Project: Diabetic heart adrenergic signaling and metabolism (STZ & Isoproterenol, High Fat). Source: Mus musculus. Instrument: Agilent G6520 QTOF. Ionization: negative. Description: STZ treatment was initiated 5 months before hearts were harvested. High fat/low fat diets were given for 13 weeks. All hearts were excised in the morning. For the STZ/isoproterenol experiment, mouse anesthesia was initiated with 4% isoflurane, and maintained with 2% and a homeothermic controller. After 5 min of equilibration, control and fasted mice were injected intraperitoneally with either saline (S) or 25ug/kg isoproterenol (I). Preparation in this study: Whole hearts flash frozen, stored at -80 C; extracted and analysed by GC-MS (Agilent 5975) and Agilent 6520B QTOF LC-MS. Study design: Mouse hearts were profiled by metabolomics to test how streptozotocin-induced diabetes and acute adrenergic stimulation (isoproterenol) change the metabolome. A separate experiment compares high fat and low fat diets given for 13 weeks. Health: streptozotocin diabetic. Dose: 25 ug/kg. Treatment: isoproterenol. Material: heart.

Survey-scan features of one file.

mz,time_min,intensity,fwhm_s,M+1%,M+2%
590.527,1.53,5.1e3,26,48,-
309.207,1.57,5.7e3,46,23,-
766.508,1.57,5.1e3,23,49,-
626.502,1.60,1.3e4,42,46,-
575.303,1.83,5.8e3,20,-,-
577.312,1.85,5.3e3,20,-,-
530.279,1.88,1.3e4,23,29,38
437.236,1.88,8.3e3,19,30,47
627.503,1.88,8.0e3,22,-,-
626.320,1.90,4.6e4,18,36,-
628.304,1.90,3.5e4,18,34,17
554.307,1.90,2.6e4,19,31,84
578.313,1.90,2.4e4,19,36,81
552.288,1.90,1.2e4,20,-,-
409.217,1.90,1.0e4,17,26,-
582.337,1.90,7.6e3,17,33,53
480.288,1.90,5.7e3,21,-,-
602.284,1.91,3.4e4,22,-,-
481.215,1.91,1.5e4,18,-,-
433.217,1.91,1.0e4,18,26,-
504.287,1.91,6.0e3,19,-,-
435.232,1.91,5.7e3,19,34,-
701.469,1.91,5.5e3,11,49,-
604.286,1.93,2.0e4,21,34,16
598.289,1.93,9.3e3,17,53,25
566.299,1.93,6.2e3,18,-,-
558.304,1.93,5.4e3,18,30,31
995.974,1.95,2.7e4,17,23,6
277.108,1.95,9.2e3,19,17,16
591.529,1.95,5.9e3,16,48,-
309.208,1.96,3.0e4,15,27,-
242.163,1.96,6.6e3,15,24,-
413.271,1.98,3.6e4,19,29,-
327.216,1.98,2.4e4,15,29,-
415.284,1.98,1.9e4,19,28,23
389.245,1.98,1.4e4,17,26,-
603.288,1.98,1.2e4,22,-,-
461.270,1.98,1.1e4,19,33,-
305.232,1.98,6.0e3,16,30,-
279.218,2.00,1.7e5,15,19,-
283.247,2.00,2.5e4,16,19,-
59.009,2.00,2.3e4,19,-,-
590.526,2.00,1.4e4,16,-,-
445.168,2.01,8.8e3,18,31,-
331.248,2.03,7.6e3,14,26,-
313.080,2.03,6.2e3,20,-,-
121.032,2.05,2.1e4,15,9,-
285.208,2.05,9.3e3,13,28,11
329.233,2.06,1.5e4,14,25,-
281.234,2.08,2.0e5,13,20,-
255.219,2.08,1.2e5,14,19,-
303.217,2.08,1.2e4,14,-,-
618.557,2.08,1.2e4,15,49,28
336.310,2.10,1.7e4,13,-,-
223.015,2.10,1.4e4,9,23,15
461.338,2.10,9.7e3,8,34,-
405.137,2.10,9.6e3,14,34,15
165.031,2.10,9.6e3,10,13,-
239.046,2.10,9.5e3,9,25,-
253.203,2.10,9.1e3,10,-,-
297.032,2.10,7.6e3,10,27,28
725.507,2.10,7.6e3,5,59,-
641.544,2.10,7.2e3,10,-,-
650.547,2.10,6.4e3,13,-,-
768.515,2.13,8.2e3,10,25,-
222.085,2.13,7.9e3,22,-,-
848.468,2.13,5.6e3,8,50,47
790.508,2.15,2.2e5,9,49,16
626.502,2.15,4.8e4,7,-,-
258.061,2.15,2.2e4,12,9,37
389.228,2.15,1.6e4,8,-,-
391.239,2.15,1.5e4,9,25,-
822.550,2.15,1.1e4,10,56,47
896.560,2.15,6.1e3,7,48,-
365.229,2.15,5.6e3,9,26,-
794.542,2.15,5.5e3,9,-,-
819.589,2.15,5.1e3,11,-,-
679.487,2.16,2.9e4,4,-,-
680.517,2.16,1.6e4,13,-,-
393.251,2.16,8.0e3,9,26,27
703.478,2.18,4.4e4,7,42,51
670.562,2.18,1.7e4,16,50,48
629.462,2.20,7.1e4,11,39,30
659.494,2.21,9.6e3,6,-,-
627.453,2.23,7.9e4,9,-,-
1091.201,2.23,5.1e3,13,71,51
729.494,2.23,5.0e3,13,53,-
657.492,2.25,5.9e4,14,-,-
658.508,2.25,2.1e4,11,-,-
653.466,2.26,2.3e5,10,-,-
655.478,2.26,2.1e5,11,-,-
654.478,2.26,9.6e4,7,-,-
656.500,2.26,8.2e4,7,-,-
955.938,2.30,4.5e5,16,19,33
982.956,2.30,1.9e4,16,26,5
119.028,2.30,1.6e4,30,-,-
682.560,2.31,5.3e4,15,-,-
684.568,2.31,3.4e4,16,42,26
683.551,2.31,2.8e4,14,-,-
134.885,2.31,9.4e3,9,-,-
